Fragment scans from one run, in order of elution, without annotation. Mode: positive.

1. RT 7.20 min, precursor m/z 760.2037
<pre>
mz:184.073 int:100
mz:185.076 int:10
mz:742.636 int:3
</pre>

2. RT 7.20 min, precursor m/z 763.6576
<pre>
mz:125.000 int:6
mz:184.073 int:100
mz:185.076 int:45
mz:761.173 int:15
</pre>

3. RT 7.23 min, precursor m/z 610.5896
<pre>
mz:59.062 int:14
mz:264.269 int:1
mz:339.287 int:1
mz:369.353 int:11
mz:534.527 int:4
mz:552.535 int:1
mz:575.493 int:1
mz:593.491 int:1
mz:608.641 int:1
mz:610.592 int:100
</pre>

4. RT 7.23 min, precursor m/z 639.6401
<pre>
mz:88.112 int:31
mz:264.269 int:8
mz:369.345 int:3
mz:454.125 int:1
mz:510.186 int:3
mz:516.515 int:5
mz:532.806 int:1
mz:534.494 int:2
mz:534.529 int:19
mz:534.562 int:1
mz:552.523 int:4
mz:552.534 int:4
mz:552.549 int:1
mz:565.240 int:1
mz:566.237 int:5
mz:566.260 int:1
mz:622.303 int:5
mz:622.337 int:11
mz:639.643 int:100
</pre>

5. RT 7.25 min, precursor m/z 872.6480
<pre>
mz:184.073 int:12
mz:788.620 int:4
mz:789.622 int:19
mz:812.594 int:1
mz:814.629 int:5
mz:872.657 int:100
</pre>

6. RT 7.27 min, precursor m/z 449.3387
<pre>
mz:59.063 int:76
mz:431.349 int:6
mz:449.333 int:100
</pre>

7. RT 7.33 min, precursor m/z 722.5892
<pre>
mz:579.538 int:14
mz:580.541 int:19
mz:581.544 int:100
</pre>

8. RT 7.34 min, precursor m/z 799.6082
<pre>
mz:184.073 int:100
mz:185.077 int:8
mz:392.290 int:5
mz:616.547 int:3
mz:627.546 int:6
mz:740.533 int:5
mz:751.528 int:11
mz:764.530 int:22
mz:765.525 int:17
mz:781.657 int:6
mz:788.621 int:87
mz:789.629 int:8
</pre>

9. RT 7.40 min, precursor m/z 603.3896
<pre>
mz:164.149 int:6
mz:265.265 int:14
mz:325.209 int:16
mz:370.360 int:100
</pre>

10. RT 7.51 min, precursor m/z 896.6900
<pre>
mz:184.073 int:7
mz:836.610 int:4
mz:838.635 int:100
</pre>

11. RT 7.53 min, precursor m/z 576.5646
<pre>
mz:89.060 int:10
mz:133.086 int:13
mz:149.022 int:20
mz:150.026 int:12
mz:151.025 int:4
mz:151.092 int:4
mz:177.110 int:7
mz:195.122 int:100
mz:205.086 int:13
mz:206.088 int:8
mz:207.096 int:22
mz:208.100 int:8
mz:279.163 int:26
mz:280.164 int:24
mz:281.169 int:17
mz:377.330 int:16
mz:391.338 int:8
mz:574.694 int:6
</pre>

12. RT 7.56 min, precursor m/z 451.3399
<pre>
mz:59.062 int:100
mz:60.067 int:26
mz:60.083 int:5
mz:60.090 int:4
mz:102.131 int:21
mz:139.039 int:5
mz:173.075 int:37
mz:181.056 int:14
mz:301.159 int:12
</pre>

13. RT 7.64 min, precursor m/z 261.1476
<pre>
mz:54.988 int:7
mz:98.976 int:100
mz:99.979 int:14
mz:140.005 int:16
mz:158.994 int:18
mz:159.032 int:18
mz:159.992 int:12
mz:160.036 int:12
mz:190.132 int:13
mz:202.107 int:26
mz:226.147 int:7
</pre>

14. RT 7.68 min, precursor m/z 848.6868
<pre>
mz:184.073 int:21
mz:790.636 int:100
</pre>

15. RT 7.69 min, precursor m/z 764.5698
<pre>
mz:102.128 int:7
mz:184.070 int:2
mz:495.269 int:1
mz:551.328 int:3
mz:579.536 int:26
mz:607.399 int:4
mz:623.548 int:1
mz:623.588 int:3
mz:663.458 int:17
mz:764.571 int:100
</pre>

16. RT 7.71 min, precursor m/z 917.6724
<pre>
mz:652.610 int:5
mz:776.603 int:16
mz:835.672 int:88
mz:917.674 int:100
</pre>

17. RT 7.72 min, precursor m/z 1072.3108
<pre>
mz:221.082 int:1
mz:267.007 int:1
mz:281.050 int:2
mz:297.076 int:1
mz:341.016 int:2
mz:355.072 int:12
mz:371.102 int:13
mz:415.036 int:1
mz:429.093 int:9
mz:445.121 int:10
mz:503.100 int:1
mz:503.115 int:2
mz:503.140 int:1
mz:519.140 int:4
mz:577.119 int:1
mz:593.179 int:1
mz:663.461 int:1
mz:665.471 int:1
mz:809.661 int:1
mz:1037.223 int:2
mz:1037.257 int:2
mz:1037.287 int:7
mz:1072.315 int:100
</pre>

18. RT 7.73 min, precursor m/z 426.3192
<pre>
mz:86.093 int:1
mz:118.919 int:2
mz:136.926 int:1
mz:162.945 int:13
mz:184.078 int:3
mz:222.021 int:4
mz:264.270 int:12
mz:404.338 int:5
mz:408.805 int:2
mz:409.405 int:1
mz:417.315 int:17
mz:426.319 int:100
</pre>

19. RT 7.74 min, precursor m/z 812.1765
<pre>
mz:146.982 int:8
mz:184.072 int:82
mz:185.076 int:7
mz:607.576 int:17
mz:626.581 int:8
mz:627.581 int:10
mz:628.599 int:7
mz:629.556 int:40
mz:652.617 int:8
mz:653.606 int:8
mz:750.575 int:17
mz:751.588 int:14
mz:752.591 int:18
mz:753.544 int:64
mz:776.605 int:21
mz:777.604 int:13
mz:787.670 int:79
mz:788.673 int:58
mz:809.652 int:100
mz:810.655 int:90
mz:812.178 int:34
</pre>

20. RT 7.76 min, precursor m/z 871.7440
<pre>
mz:184.073 int:12
mz:813.687 int:100
mz:871.740 int:20
</pre>

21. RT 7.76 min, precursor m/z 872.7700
<pre>
mz:184.073 int:11
mz:813.582 int:8
mz:813.684 int:6
mz:814.690 int:100
</pre>

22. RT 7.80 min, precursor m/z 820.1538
<pre>
mz:184.072 int:73
mz:185.077 int:10
mz:186.079 int:7
mz:301.144 int:7
mz:429.238 int:5
mz:591.557 int:5
mz:591.587 int:6
mz:592.583 int:5
mz:636.623 int:11
mz:637.626 int:8
mz:665.595 int:5
mz:679.615 int:5
mz:732.608 int:5
mz:760.623 int:14
mz:761.439 int:23
mz:761.558 int:10
mz:761.611 int:11
mz:761.645 int:7
mz:762.609 int:62
mz:776.593 int:8
mz:777.493 int:5
mz:793.690 int:10
mz:802.533 int:6
mz:802.599 int:9
mz:802.674 int:6
mz:803.589 int:12
mz:804.533 int:19
mz:804.563 int:15
mz:804.598 int:10
mz:809.641 int:5
mz:810.666 int:9
mz:812.607 int:6
mz:816.629 int:7
mz:817.653 int:9
mz:818.035 int:10
mz:820.155 int:100
</pre>

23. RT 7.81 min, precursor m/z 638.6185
<pre>
mz:59.061 int:3
mz:59.069 int:1
mz:264.276 int:2
mz:282.281 int:2
mz:311.308 int:2
mz:335.174 int:2
mz:338.282 int:4
mz:339.284 int:7
mz:340.293 int:4
mz:341.295 int:5
mz:369.356 int:2
mz:509.159 int:2
mz:509.193 int:7
mz:565.242 int:4
mz:602.524 int:1
mz:602.602 int:4
mz:603.525 int:24
mz:620.594 int:19
mz:621.310 int:36
mz:621.524 int:3
mz:621.582 int:1
mz:621.645 int:1
mz:638.612 int:100
</pre>

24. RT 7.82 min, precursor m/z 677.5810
<pre>
mz:59.061 int:5
mz:369.359 int:4
mz:558.176 int:5
mz:579.539 int:55
mz:616.178 int:11
mz:617.181 int:100
mz:677.575 int:44
</pre>

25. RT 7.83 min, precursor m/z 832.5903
<pre>
mz:184.073 int:2
mz:634.605 int:2
mz:649.521 int:8
mz:652.621 int:12
mz:670.637 int:27
mz:691.606 int:18
mz:773.512 int:7
mz:832.601 int:100
</pre>

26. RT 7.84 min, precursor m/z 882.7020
<pre>
mz:184.072 int:6
mz:822.570 int:4
mz:823.569 int:4
mz:824.554 int:5
mz:824.653 int:100
</pre>

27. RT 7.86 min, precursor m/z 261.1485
<pre>
mz:98.972 int:26
mz:98.980 int:54
mz:140.005 int:80
mz:141.005 int:69
mz:158.991 int:51
mz:159.031 int:11
mz:159.998 int:34
mz:174.115 int:59
mz:201.055 int:76
mz:220.061 int:100
mz:243.121 int:42
mz:261.146 int:44
</pre>

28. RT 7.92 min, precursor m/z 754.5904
<pre>
mz:59.062 int:3
mz:135.117 int:3
mz:161.131 int:3
mz:203.175 int:3
mz:369.355 int:100
mz:370.354 int:5
mz:613.549 int:7
mz:613.564 int:12
mz:613.595 int:4
mz:719.569 int:13
mz:719.619 int:4
</pre>

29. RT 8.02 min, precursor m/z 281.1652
<pre>
mz:121.028 int:4
mz:122.032 int:4
mz:123.034 int:3
mz:149.022 int:57
mz:150.026 int:76
mz:151.028 int:100
mz:206.088 int:9
mz:207.091 int:16
mz:281.164 int:19
</pre>

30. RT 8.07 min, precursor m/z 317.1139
<pre>
mz:88.113 int:3
mz:98.975 int:2
mz:147.083 int:1
mz:198.070 int:1
mz:256.963 int:12
mz:256.984 int:7
mz:257.207 int:2
mz:257.251 int:6
mz:258.260 int:6
mz:299.157 int:4
mz:299.231 int:1
mz:317.114 int:100
</pre>

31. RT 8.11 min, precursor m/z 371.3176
<pre>
mz:59.063 int:31
mz:88.110 int:8
mz:101.062 int:4
mz:129.054 int:11
mz:143.085 int:5
mz:148.122 int:4
mz:164.953 int:9
mz:166.952 int:36
mz:194.960 int:4
mz:198.130 int:4
mz:259.200 int:16
mz:266.977 int:5
mz:268.977 int:100
mz:354.328 int:6
mz:354.369 int:29
mz:371.315 int:8
mz:371.322 int:4
</pre>

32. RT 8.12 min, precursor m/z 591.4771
<pre>
mz:59.065 int:9
mz:89.061 int:5
mz:133.083 int:4
mz:133.098 int:4
mz:175.148 int:7
mz:223.127 int:29
mz:369.354 int:100
mz:429.357 int:4
mz:429.373 int:15
mz:429.390 int:4
mz:430.364 int:6
mz:445.363 int:18
mz:445.390 int:9
mz:488.434 int:7
mz:574.389 int:18
mz:591.470 int:75
</pre>

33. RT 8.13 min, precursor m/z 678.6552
<pre>
mz:59.062 int:9
mz:88.112 int:1
mz:262.259 int:1
mz:369.362 int:1
mz:379.295 int:2
mz:381.299 int:2
mz:428.363 int:1
mz:488.440 int:1
mz:580.544 int:7
mz:601.514 int:1
mz:602.584 int:3
mz:618.183 int:1
mz:618.464 int:1
mz:620.615 int:1
mz:643.555 int:1
mz:660.635 int:1
mz:661.441 int:1
mz:661.468 int:1
mz:678.649 int:100
</pre>

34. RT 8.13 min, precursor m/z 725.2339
<pre>
mz:59.065 int:4
mz:335.115 int:10
mz:335.133 int:20
mz:357.201 int:14
mz:357.226 int:3
mz:413.249 int:7
mz:413.273 int:34
mz:426.347 int:15
mz:430.382 int:6
mz:452.347 int:8
mz:643.523 int:100
mz:643.574 int:12
mz:643.620 int:7
mz:665.471 int:12
mz:666.502 int:21
mz:725.225 int:44
</pre>

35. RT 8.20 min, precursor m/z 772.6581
<pre>
mz:184.072 int:10
mz:369.349 int:1
mz:631.604 int:17
mz:729.474 int:1
mz:770.192 int:1
mz:772.647 int:100
</pre>

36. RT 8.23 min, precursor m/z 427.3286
<pre>
mz:79.055 int:1
mz:86.095 int:1
mz:105.027 int:4
mz:105.036 int:1
mz:118.916 int:3
mz:139.115 int:6
mz:162.942 int:2
mz:162.948 int:3
mz:162.953 int:2
mz:185.118 int:12
mz:222.026 int:1
mz:262.979 int:3
mz:264.262 int:10
mz:295.203 int:2
mz:297.253 int:3
mz:308.221 int:1
mz:315.244 int:1
mz:341.139 int:2
mz:344.992 int:3
mz:383.184 int:8
mz:409.324 int:3
mz:409.342 int:2
mz:418.322 int:13
mz:418.345 int:3
mz:427.324 int:100
</pre>

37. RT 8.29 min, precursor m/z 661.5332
<pre>
mz:59.061 int:9
mz:271.120 int:1
mz:277.220 int:1
mz:283.262 int:4
mz:284.269 int:3
mz:301.141 int:22
mz:309.335 int:1
mz:311.287 int:1
mz:312.284 int:1
mz:312.296 int:3
mz:369.353 int:2
mz:369.370 int:1
mz:383.144 int:8
mz:383.327 int:3
mz:383.339 int:1
mz:453.373 int:1
mz:462.399 int:2
mz:554.780 int:1
mz:579.297 int:6
mz:593.581 int:1
mz:593.605 int:3
mz:643.536 int:1
mz:643.669 int:1
mz:644.473 int:1
mz:644.505 int:1
mz:659.452 int:2
mz:661.536 int:100
</pre>

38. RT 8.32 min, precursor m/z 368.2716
<pre>
mz:88.112 int:100
mz:89.116 int:55
mz:90.119 int:6
mz:102.091 int:7
mz:150.028 int:4
mz:165.973 int:4
mz:199.963 int:6
mz:323.314 int:7
</pre>

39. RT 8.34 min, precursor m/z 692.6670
<pre>
mz:301.140 int:28
mz:302.144 int:17
mz:413.265 int:65
mz:414.269 int:100
mz:692.666 int:40
</pre>

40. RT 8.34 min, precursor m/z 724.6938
<pre>
mz:59.063 int:20
mz:88.110 int:4
mz:147.113 int:7
mz:165.092 int:5
mz:243.222 int:9
mz:282.274 int:3
mz:356.197 int:5
mz:356.243 int:10
mz:361.266 int:10
mz:369.344 int:32
mz:369.364 int:17
mz:370.358 int:38
mz:397.263 int:5
mz:413.266 int:8
mz:429.377 int:51
mz:496.265 int:21
mz:500.387 int:9
mz:592.371 int:3
mz:609.565 int:7
mz:663.471 int:14
mz:664.459 int:89
mz:664.488 int:49
mz:666.676 int:11
mz:689.578 int:14
mz:706.562 int:18
mz:707.443 int:15
mz:707.487 int:11
mz:707.530 int:22
mz:724.691 int:100
</pre>

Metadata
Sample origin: Mus musculus
Study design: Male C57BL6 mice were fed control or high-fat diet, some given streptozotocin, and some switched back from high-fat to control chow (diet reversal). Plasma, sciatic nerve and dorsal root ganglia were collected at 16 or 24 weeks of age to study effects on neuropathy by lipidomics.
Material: plasma
Treatment: high-fat diet
Time: 24 weeks of age
Strain: C57BL/6
Title: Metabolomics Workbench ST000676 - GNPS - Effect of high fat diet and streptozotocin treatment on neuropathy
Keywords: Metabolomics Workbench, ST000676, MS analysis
